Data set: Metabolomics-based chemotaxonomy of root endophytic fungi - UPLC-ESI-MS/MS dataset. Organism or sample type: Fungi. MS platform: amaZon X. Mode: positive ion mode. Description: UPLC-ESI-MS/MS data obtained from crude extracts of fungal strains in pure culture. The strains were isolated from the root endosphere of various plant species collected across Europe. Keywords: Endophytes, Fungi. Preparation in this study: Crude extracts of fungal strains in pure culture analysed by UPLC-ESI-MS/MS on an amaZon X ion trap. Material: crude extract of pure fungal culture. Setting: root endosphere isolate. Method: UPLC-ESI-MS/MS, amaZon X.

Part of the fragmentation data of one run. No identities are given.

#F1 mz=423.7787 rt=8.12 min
{141.1604, 107}, {165.1234, 188}, {179.1777, 123}, {196.9660, 107}, {213.1132, 115}, {215.1080, 117}, {233.1299, 91}, {241.0411, 100}, {245.2476, 84}, {253.1232, 119}, {261.1497, 89}, {277.1061, 80}, {279.2868, 82}, {295.1631, 162}, {307.1379, 101}, {323.1611, 227}, {324.1176, 104}, {325.2462, 164}, {329.2727, 157}, {333.1947, 126}, {335.1996, 119}, {341.2061, 79}, {351.2025, 131}, {362.1683, 79}, {365.2093, 537}, {369.1246, 88}, {377.2202, 192}, {379.2675, 157}, {380.3459, 186}, {387.2417, 312}, {388.2241, 200}, {389.2625, 95}, {404.1909, 82}, {405.2461, 999}, {406.2025, 205}, {407.2572, 822}

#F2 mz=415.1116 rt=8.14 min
{117.1316, 35}, {119.1296, 999}, {120.1178, 48}, {127.0817, 97}, {133.0674, 161}, {150.0855, 67}, {151.1215, 47}, {161.1003, 68}, {170.9286, 74}, {233.1415, 33}, {235.1879, 33}, {245.0849, 40}, {247.0296, 51}, {259.0756, 78}, {260.0363, 30}, {273.1814, 61}, {277.0544, 110}, {279.0961, 32}, {295.0891, 317}, {301.0779, 78}, {327.0931, 34}, {332.8945, 47}, {353.1680, 123}, {354.0530, 57}, {354.2723, 48}, {355.2695, 49}, {370.1241, 37}, {371.2354, 39}, {380.2628, 37}, {392.3665, 39}, {393.8355, 42}, {395.2741, 170}, {396.1808, 60}, {397.2177, 313}, {398.2507, 127}, {399.2484, 30}

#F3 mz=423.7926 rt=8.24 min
{189.1841, 97}, {209.0728, 110}, {225.1709, 101}, {227.1156, 69}, {243.1045, 79}, {261.1690, 88}, {267.0905, 74}, {277.1411, 88}, {281.1165, 145}, {283.2448, 110}, {293.2183, 72}, {295.1342, 66}, {299.1449, 67}, {301.0906, 65}, {310.1875, 72}, {319.2334, 96}, {323.1812, 67}, {325.2085, 108}, {335.1227, 121}, {337.1079, 147}, {347.2675, 83}, {351.1541, 69}, {353.2444, 71}, {365.2451, 156}, {377.2258, 90}, {379.3362, 87}, {387.2280, 144}, {388.2330, 79}, {389.2853, 225}, {393.2156, 79}, {394.1777, 67}, {395.3220, 93}, {404.2204, 187}, {405.2631, 999}, {406.2408, 322}, {407.2654, 846}

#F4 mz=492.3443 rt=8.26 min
{192.0130, 490}, {218.0040, 380}, {246.9992, 673}, {248.1247, 64}, {270.0742, 178}, {286.0952, 84}, {312.0698, 87}, {323.2178, 138}, {336.0658, 156}, {337.0879, 62}, {354.1497, 274}, {355.0169, 70}, {392.2169, 82}, {408.1314, 354}, {409.0239, 87}, {419.2039, 81}, {422.2347, 62}, {429.2704, 81}, {430.2255, 109}, {431.1834, 109}, {432.1656, 78}, {433.0542, 94}, {439.2639, 87}, {446.1009, 117}, {447.1948, 75}, {448.1884, 63}, {455.2394, 193}, {456.2464, 174}, {457.2469, 108}, {458.2063, 89}, {464.1615, 87}, {466.2796, 62}, {473.2539, 347}, {474.1577, 999}, {475.2038, 548}, {476.1966, 581}

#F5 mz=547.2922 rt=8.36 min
{487.0376, 40}, {511.0533, 317}, {512.0520, 89}, {513.0278, 39}, {529.0497, 999}, {530.0262, 350}, {531.0205, 76}

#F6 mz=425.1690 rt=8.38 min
{123.0879, 38}, {191.1016, 52}, {223.1431, 39}, {244.1685, 41}, {247.1544, 45}, {249.1669, 44}, {257.1621, 53}, {265.1396, 47}, {267.1525, 64}, {279.1938, 41}, {281.1342, 51}, {283.1359, 77}, {285.1891, 90}, {295.2217, 81}, {297.1334, 46}, {305.1772, 45}, {313.1866, 148}, {319.1755, 46}, {321.2888, 45}, {323.1497, 95}, {335.1240, 41}, {341.1505, 241}, {342.2188, 54}, {347.2569, 61}, {365.2317, 84}, {377.1658, 38}, {379.2229, 98}, {387.3277, 36}, {389.2745, 180}, {390.2220, 37}, {397.2886, 93}, {398.2553, 38}, {405.2508, 265}, {407.2606, 999}, {408.2473, 224}, {409.2587, 38}

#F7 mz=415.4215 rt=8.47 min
{115.0648, 60}, {116.9857, 18}, {118.1002, 18}, {119.1503, 999}, {120.0959, 95}, {127.0488, 71}, {127.9592, 13}, {133.0370, 120}, {134.0677, 21}, {145.0653, 37}, {151.1170, 35}, {217.0470, 10}, {228.9065, 20}, {247.0662, 122}, {248.0699, 14}, {259.0300, 59}, {277.0679, 161}, {279.0042, 65}, {279.1902, 33}, {280.1286, 25}, {294.6931, 29}, {295.0901, 330}, {295.8970, 32}, {397.1341, 181}, {398.2003, 65}, {399.2267, 19}

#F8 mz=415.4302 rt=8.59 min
{115.1277, 33}, {117.1585, 33}, {119.1250, 999}, {120.1183, 107}, {127.0667, 82}, {128.1190, 11}, {133.1024, 223}, {134.1340, 13}, {135.0844, 13}, {145.0487, 36}, {151.1149, 62}, {165.0878, 28}, {199.0741, 14}, {227.7984, 12}, {228.9139, 14}, {233.1154, 41}, {247.0211, 84}, {247.8582, 16}, {259.0564, 62}, {277.0648, 160}, {279.0648, 87}, {295.0494, 405}, {296.0285, 14}, {296.2011, 10}, {396.1654, 14}, {396.7426, 13}, {397.1462, 241}, {398.1396, 62}

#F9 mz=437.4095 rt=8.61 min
{161.1292, 353}, {181.0042, 33}, {185.2107, 25}, {187.0270, 25}, {242.8639, 32}, {243.0495, 43}, {247.0293, 26}, {250.0843, 26}, {259.1585, 27}, {261.1374, 30}, {273.1920, 25}, {280.9677, 29}, {289.0896, 40}, {293.0846, 28}, {299.3655, 22}, {303.0978, 999}, {303.9975, 117}, {304.1115, 39}, {309.1299, 78}, {321.1227, 35}, {327.1341, 38}, {348.2747, 29}, {355.2724, 23}, {364.1987, 34}, {374.0995, 29}, {375.1598, 111}, {377.2115, 78}, {378.1795, 32}, {383.2224, 33}, {407.2380, 119}, {408.1697, 27}, {410.2428, 21}, {417.1685, 81}, {418.1517, 102}, {419.2162, 183}, {420.2153, 59}

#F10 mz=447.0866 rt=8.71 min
{133.1667, 13}, {175.1443, 57}, {213.1421, 11}, {216.0705, 37}, {245.2349, 18}, {247.1903, 232}, {248.1116, 27}, {260.0773, 18}, {263.1967, 23}, {265.0672, 21}, {268.1054, 12}, {272.1224, 42}, {273.1751, 21}, {325.1810, 14}, {336.1145, 12}, {384.1666, 71}, {385.2151, 12}, {386.2046, 22}, {398.2323, 13}, {399.3056, 16}, {407.1362, 11}, {411.2812, 23}, {415.2326, 16}, {417.2770, 12}, {427.2910, 94}, {428.2314, 230}, {429.2875, 999}, {430.3006, 253}

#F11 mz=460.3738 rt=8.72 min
{153.9705, 76}, {175.1529, 373}, {176.2140, 78}, {214.0528, 75}, {225.0431, 58}, {230.0556, 230}, {274.0308, 68}, {279.1556, 143}, {282.0973, 110}, {286.0636, 422}, {287.1616, 53}, {312.0955, 77}, {336.1208, 58}, {342.2046, 101}, {350.1249, 143}, {352.1410, 62}, {354.1935, 102}, {366.1081, 64}, {370.1747, 79}, {384.2229, 467}, {385.1930, 98}, {405.2494, 86}, {413.1461, 57}, {415.1901, 158}, {423.2147, 162}, {424.2120, 63}, {425.2485, 65}, {426.3461, 227}, {427.3997, 81}, {428.0970, 84}, {430.2996, 53}, {441.2393, 281}, {442.2088, 999}, {443.2216, 679}, {444.1162, 64}, {444.3600, 56}

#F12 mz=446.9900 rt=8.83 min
{175.1702, 378}, {176.2147, 83}, {186.0603, 36}, {216.0709, 155}, {228.0473, 38}, {247.1804, 196}, {248.1606, 46}, {260.0451, 95}, {268.1402, 79}, {270.0512, 57}, {272.0864, 243}, {298.1156, 147}, {308.0801, 55}, {320.1263, 50}, {321.1348, 47}, {322.1982, 39}, {336.1460, 100}, {338.1732, 47}, {342.1489, 88}, {343.1701, 36}, {384.2175, 289}, {385.1545, 106}, {387.1804, 89}, {388.2105, 90}, {398.2918, 54}, {399.2379, 48}, {401.0193, 39}, {403.1964, 40}, {409.1722, 58}, {410.2907, 45}, {411.2876, 92}, {417.4577, 48}, {427.2902, 426}, {428.2419, 999}, {429.2581, 980}, {430.2573, 220}
